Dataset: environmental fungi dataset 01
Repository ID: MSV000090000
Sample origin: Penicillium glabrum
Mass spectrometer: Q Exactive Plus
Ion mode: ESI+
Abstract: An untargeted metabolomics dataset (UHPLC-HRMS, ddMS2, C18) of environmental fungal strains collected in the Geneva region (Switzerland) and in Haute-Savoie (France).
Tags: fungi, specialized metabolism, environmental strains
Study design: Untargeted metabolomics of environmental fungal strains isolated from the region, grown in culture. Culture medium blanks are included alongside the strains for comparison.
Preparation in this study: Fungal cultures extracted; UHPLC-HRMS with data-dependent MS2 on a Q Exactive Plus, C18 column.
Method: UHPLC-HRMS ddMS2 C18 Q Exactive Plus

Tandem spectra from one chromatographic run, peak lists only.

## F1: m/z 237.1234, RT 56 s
**dominant (>50%)** 120.0811 166.0864
**minor (5-20%)** 55.9353 148.1122 175.1232 191.1179 213.9227 237.1234
**trace (<5%)** 70.0660 84.0814 86.0972 103.0547 123.0554 169.9326 183.9119 201.9228 203.9387 231.9336

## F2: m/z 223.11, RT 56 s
**dominant (>50%)** 209.0118
**major (20-50%)** 73.0475 120.0811 166.0863
**minor (5-20%)** 91.0581 177.1024 207.0319
**trace (<5%)** 169.0345 191.0009 192.9812

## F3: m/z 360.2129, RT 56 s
**dominant (>50%)** 86.0971 185.1650 213.1597
**major (20-50%)** 72.0816 360.2130
**minor (5-20%)** 69.0707 148.0605 247.1290
**trace (<5%)** 55.0551 66.0155 84.0450 102.0555 130.0502 200.1847 228.1790 261.1447

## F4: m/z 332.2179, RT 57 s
**dominant (>50%)** 86.0971
**major (20-50%)** 72.0816 185.1650 213.1599 243.1339
**minor (5-20%)** 84.0451 102.0556 201.0876 215.1393 314.2076 332.2173
**trace (<5%)** 55.0551 69.0706 87.1005 90.0557 120.0658 219.0969 233.1496

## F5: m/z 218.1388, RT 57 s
**dominant (>50%)** 86.0971
**major (20-50%)** 132.1021
**minor (5-20%)** 218.1389
**trace (<5%)** 55.0551 87.0448

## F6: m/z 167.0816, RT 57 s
**dominant (>50%)** 151.0629 167.0816
**major (20-50%)** 150.0551
**minor (5-20%)** 110.0605 121.0845 136.0395
**trace (<5%)** 79.0550 84.9604 95.0497 109.0653 120.0812 123.0680 124.0522 138.0551 138.0676 149.0236

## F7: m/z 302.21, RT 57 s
**dominant (>50%)** 72.0816 86.0971 185.1649 213.1599
**minor (5-20%)** 70.0659 116.0709 203.1394 302.2089
**trace (<5%)** 55.0550 66.0966 69.0706 112.0510 152.0568 159.1123 187.1078

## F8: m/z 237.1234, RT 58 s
**dominant (>50%)** 120.0811 166.0864
**minor (5-20%)** 191.1178 213.9226 237.1234
**trace (<5%)** 65.9593 103.0546 183.9122

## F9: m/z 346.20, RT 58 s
**dominant (>50%)** 72.0816 86.0971 185.1649 213.1598
**minor (5-20%)** 136.0758 233.1129 247.1283 346.1968
**trace (<5%)** 55.0551 137.0792

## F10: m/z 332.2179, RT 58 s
**dominant (>50%)** 86.0971
**major (20-50%)** 72.0816 185.1650 213.1600 215.1393 243.1342
**minor (5-20%)** 84.0451 90.0556 102.0555 201.0871
**trace (<5%)** 69.0708 219.0973 233.1499 314.2080 332.2186

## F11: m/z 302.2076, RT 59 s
**dominant (>50%)** 72.0816 86.0971 185.1650 213.1598
**minor (5-20%)** 116.0709 203.1393 302.2068
**trace (<5%)** 55.0552 66.0166 69.0706 70.0659 112.0512 152.0569 159.1134

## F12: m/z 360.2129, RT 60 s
**dominant (>50%)** 72.0816 86.0971 185.1650 213.1599
**major (20-50%)** 148.0608 360.2131
**minor (5-20%)** 247.1293 261.1452
**trace (<5%)** 55.0551 69.0705 84.0451 84.0813 129.1026

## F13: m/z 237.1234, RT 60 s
**dominant (>50%)** 120.0811 166.0864
**minor (5-20%)** 191.1178 213.9228 237.1235
**trace (<5%)** 55.9353 103.0549 183.9122

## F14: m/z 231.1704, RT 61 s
**dominant (>50%)** 72.0816 86.0971
**minor (5-20%)** 132.1021 185.1651 231.1703
**trace (<5%)** 55.0551 70.0659 118.0866

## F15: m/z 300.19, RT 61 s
**dominant (>50%)** 70.0659 187.1078
**major (20-50%)** 86.0971 300.1917
**minor (5-20%)** 91.0579 183.1490 211.1440 267.9988 269.9974 286.0294
**trace (<5%)** 69.0708 73.0476 90.0554 183.1129 226.0438 268.9959 282.0506 284.0304 284.0538

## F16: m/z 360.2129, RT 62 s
**dominant (>50%)** 72.0815 86.0971 185.1649 213.1598
**major (20-50%)** 148.0604 360.2135
**minor (5-20%)** 261.1442
**trace (<5%)** 55.0552 84.0453 91.0580 130.0502 247.1301

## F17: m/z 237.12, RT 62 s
**dominant (>50%)** 120.0811 166.0864
**major (20-50%)** 213.9228
**minor (5-20%)** 55.9352 183.9120 191.1176 237.1235
**trace (<5%)** 70.0660 86.0969 103.0548 169.9330 173.1288 201.9228 203.9382 231.9326

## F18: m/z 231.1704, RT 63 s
**dominant (>50%)** 86.0971
**major (20-50%)** 72.0816
**minor (5-20%)** 231.1705
**trace (<5%)** 118.0867 185.1651

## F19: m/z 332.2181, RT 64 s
**dominant (>50%)** 86.0971 185.1649 213.1598
**major (20-50%)** 72.0816
**minor (5-20%)** 69.0707 215.1398 243.1337 314.2086
**trace (<5%)** 55.0550 84.0450 102.0555 120.0659 186.1239 187.1273 201.0876 201.1234 215.1216 219.1344 332.2183

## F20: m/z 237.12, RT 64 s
**dominant (>50%)** 120.0811 166.0864
**major (20-50%)** 213.9227
**minor (5-20%)** 55.9353 70.0659 86.0971 183.9124 191.1180 201.9227 203.9385 231.9333 237.1236
**trace (<5%)** 103.0547 169.9333 173.1287 175.1201 185.9278 219.9327 227.9384

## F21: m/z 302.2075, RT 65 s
**dominant (>50%)** 72.0815 86.0971 185.1649 213.1598
**minor (5-20%)** 69.0707 189.1238 203.1391 302.2072
**trace (<5%)** 55.0551 70.0658 112.0509 116.0711 152.0573

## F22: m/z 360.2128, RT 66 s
**dominant (>50%)** 72.0816 86.0971 185.1649 213.1598
**major (20-50%)** 148.0604 360.2136
**minor (5-20%)** 55.0550 84.0452 247.1292 261.1447
**trace (<5%)** 130.0497

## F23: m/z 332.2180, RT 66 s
**dominant (>50%)** 86.0971 213.1597
**major (20-50%)** 72.0815 185.1649
**minor (5-20%)** 69.0706 199.1808 219.1338 227.1754 243.1343 314.2080 332.2182
**trace (<5%)** 120.0658 201.1230 215.1398

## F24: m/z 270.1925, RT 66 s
**dominant (>50%)** 270.1926
**major (20-50%)** 211.1442
**minor (5-20%)** 70.0659 86.0972 98.0606 183.1493 242.1974 253.1664
**trace (<5%)** 60.0565 69.0706 71.0499 85.0402 110.0603 112.0872 113.1076 138.1281 141.1024 157.1083 166.1231 225.1708

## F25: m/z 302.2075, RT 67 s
**dominant (>50%)** 72.0816 86.0971 185.1650 213.1599
**minor (5-20%)** 69.0707 189.1234 203.1391 302.2073
**trace (<5%)** 55.0551 116.0710

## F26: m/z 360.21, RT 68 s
**dominant (>50%)** 72.0815 86.0971 185.1649 213.1598
**major (20-50%)** 148.0604 360.2129
**minor (5-20%)** 247.1289
**trace (<5%)** 55.0551 84.0451 84.0814 102.0554 129.1023 130.0499 261.1446

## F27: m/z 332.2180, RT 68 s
**dominant (>50%)** 86.0971
**major (20-50%)** 72.0816 185.1649 199.1806 213.1599
**minor (5-20%)** 69.0707 219.1346 227.1754 314.2071 332.2182
**trace (<5%)** 55.0551 201.1239

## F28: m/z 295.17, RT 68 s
**dominant (>50%)** 86.0971
**major (20-50%)** 120.0811 277.1184
**minor (5-20%)** 69.0707 84.0451 166.0863 182.0813 231.1129
**trace (<5%)** 91.0585 102.0555 136.0757 225.0431

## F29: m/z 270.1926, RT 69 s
**dominant (>50%)** 270.1926
**major (20-50%)** 211.1442
**minor (5-20%)** 70.0659 98.0606 157.1084 183.1492 242.1975 253.1661
**trace (<5%)** 60.0564 67.0033 69.0704 71.0497 72.0814 85.0402 86.0972 110.0603 112.0878 113.1076 115.0869 138.1278 141.1027 166.1226 182.1651 210.1594 225.1721 228.1710

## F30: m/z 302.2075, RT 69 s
**dominant (>50%)** 72.0816 86.0971 185.1649 213.1598
**minor (5-20%)** 69.0707 189.1235 203.1395 302.2070
**trace (<5%)** 55.0552 116.0711

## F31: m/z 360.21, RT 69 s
**dominant (>50%)** 72.0815 86.0971 185.1649 213.1598
**major (20-50%)** 148.0605 360.2123
**minor (5-20%)** 87.1004 247.1283
**trace (<5%)** 55.0551 84.0451 102.0556 130.0504 133.0608 200.1840 228.1795 261.1451

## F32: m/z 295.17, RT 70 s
**dominant (>50%)** 86.0971
**minor (5-20%)** 69.0707 84.0451 120.0811 166.0863 182.0814 277.1185
**trace (<5%)** 136.0759 165.0549 225.0437 231.1131

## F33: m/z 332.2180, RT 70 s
**dominant (>50%)** 86.0971
**major (20-50%)** 185.1649 199.1806 213.1598 227.1754
**minor (5-20%)** 69.0707 72.0816 314.2073 332.2181
**trace (<5%)** 65.9066 201.1238 219.1338

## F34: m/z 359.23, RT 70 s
**dominant (>50%)** 86.0971
**major (20-50%)** 133.0609 199.1805 227.1754
**minor (5-20%)** 84.0815 91.0582 246.1439 359.2294
**trace (<5%)** 69.0709 73.0475 87.0559 129.1022

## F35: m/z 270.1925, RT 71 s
**dominant (>50%)** 270.1925
**major (20-50%)** 211.1442
**minor (5-20%)** 70.0659 86.0971 98.0606 157.1086 183.1494 242.1975 253.1658
**trace (<5%)** 60.0564 71.0499 72.0814 85.0402 110.0603 112.0872 113.1076 138.1276 141.1021 165.1384 166.1227 182.1652 210.1605 225.1709

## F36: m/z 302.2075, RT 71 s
**dominant (>50%)** 72.0816 86.0971 185.1651 213.1599
**minor (5-20%)** 69.0707 189.1240 203.1394 302.2079
**trace (<5%)** 55.0551 70.0659 116.0708

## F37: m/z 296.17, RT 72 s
**dominant (>50%)** 86.0971 87.1004
**minor (5-20%)** 69.0707 182.0815 183.0853 296.1686
**trace (<5%)** 70.0739 84.0452 120.0813 121.0846 136.0757 137.0795 166.0587 167.0901 225.0438 226.0439 232.1173 278.1226

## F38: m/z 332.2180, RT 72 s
**dominant (>50%)** 86.0971
**major (20-50%)** 72.0816 185.1651 187.1078 199.1807 213.1599 227.1755
**minor (5-20%)** 69.0707 215.1031 219.1338 332.2178
**trace (<5%)** 55.0551 65.9090 118.0868 132.1022 142.0863 314.2079

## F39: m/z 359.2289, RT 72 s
**dominant (>50%)** 86.0971
**major (20-50%)** 133.0609 199.1807 227.1755
**minor (5-20%)** 69.0707 246.1458 359.2295
**trace (<5%)** 70.0659 73.0476 84.0814 87.0560 91.0579 129.1028 229.1197

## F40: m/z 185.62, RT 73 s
**dominant (>50%)** 72.0816 86.0971
**major (20-50%)** 84.0815 113.9641 131.9745
**minor (5-20%)** 55.0551 56.9431 69.0708 70.0660 71.0135 72.9378 83.0863 86.0608 89.0239 90.9483 114.9568 116.9722 117.9806 132.0294 132.9669 141.9587 143.0598 159.9693
**trace (<5%)** 100.1129 112.0759 128.9508 144.0294 161.9701

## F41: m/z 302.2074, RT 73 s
**dominant (>50%)** 72.0816 86.0971 185.1650 213.1599
**minor (5-20%)** 70.0660 116.0712 189.1234 203.1397 302.2085
**trace (<5%)** 55.0552 66.0168 69.0708 159.1132

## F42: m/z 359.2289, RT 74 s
**dominant (>50%)** 86.0971
**major (20-50%)** 133.0608 199.1806 227.1754
**minor (5-20%)** 69.0706 70.0659 84.0814 91.0579 246.1454 359.2332
**trace (<5%)** 71.0693 72.0816 73.0476 87.0559 129.1025 245.1134 246.1169

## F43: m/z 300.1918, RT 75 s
**dominant (>50%)** 70.0659 187.1078
**major (20-50%)** 86.0971 300.1918
**minor (5-20%)** 183.1492 211.1443 267.9990 269.9977
**trace (<5%)** 73.0474 91.0579 282.0529 286.0301

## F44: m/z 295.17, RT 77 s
**dominant (>50%)** 86.0971
**minor (5-20%)** 69.0707 120.0810 182.0812 225.0430 295.1656
**trace (<5%)** 84.0451 91.0581 136.0757 166.0862 227.0218 231.1130 277.1186

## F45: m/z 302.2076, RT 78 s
**dominant (>50%)** 86.0971
**major (20-50%)** 199.1805 227.1755
**minor (5-20%)** 69.0707 72.0815 185.1651 189.1236 213.1599 302.2073
**trace (<5%)** 70.0659

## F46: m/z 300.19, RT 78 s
**dominant (>50%)** 70.0659 187.1078
**major (20-50%)** 86.0971 300.1918
**minor (5-20%)** 183.1494 211.1442
**trace (<5%)** 73.0475 91.0578 98.0605 132.1019 267.9987 269.9963 284.0304 286.0301

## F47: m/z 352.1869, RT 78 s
**dominant (>50%)** 120.0811
**major (20-50%)** 72.0816 219.1494 247.1442
**minor (5-20%)** 86.0969 136.0760 235.1079 352.1877
**trace (<5%)** 55.0551 103.0548 205.1185 249.1605 263.1032 277.1554 334.1778

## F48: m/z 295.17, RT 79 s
**dominant (>50%)** 86.0971
**minor (5-20%)** 69.0706 91.0582 120.0810 182.0811 225.0429
**trace (<5%)** 84.0450 136.0754 165.0549 166.0859 227.0224 231.1139 277.1176

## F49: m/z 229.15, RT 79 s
**dominant (>50%)** 86.0971 116.0710
**major (20-50%)** 70.0659
**minor (5-20%)** 211.1078
**trace (<5%)** 69.0707 85.0403 113.1077 141.1023 169.0973

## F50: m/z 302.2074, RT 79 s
**dominant (>50%)** 86.0971
**major (20-50%)** 199.1806 227.1755
**minor (5-20%)** 69.0707 72.0815 185.1650 189.1235 213.1598 302.2073

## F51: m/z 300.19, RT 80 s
**dominant (>50%)** 70.0659 187.1078
**major (20-50%)** 86.0971 300.1919
**minor (5-20%)** 73.0477 91.0582 116.0710 183.1493 211.1441 267.9990 269.9971 286.0291
**trace (<5%)** 98.0604 132.1021 282.0523 284.0305
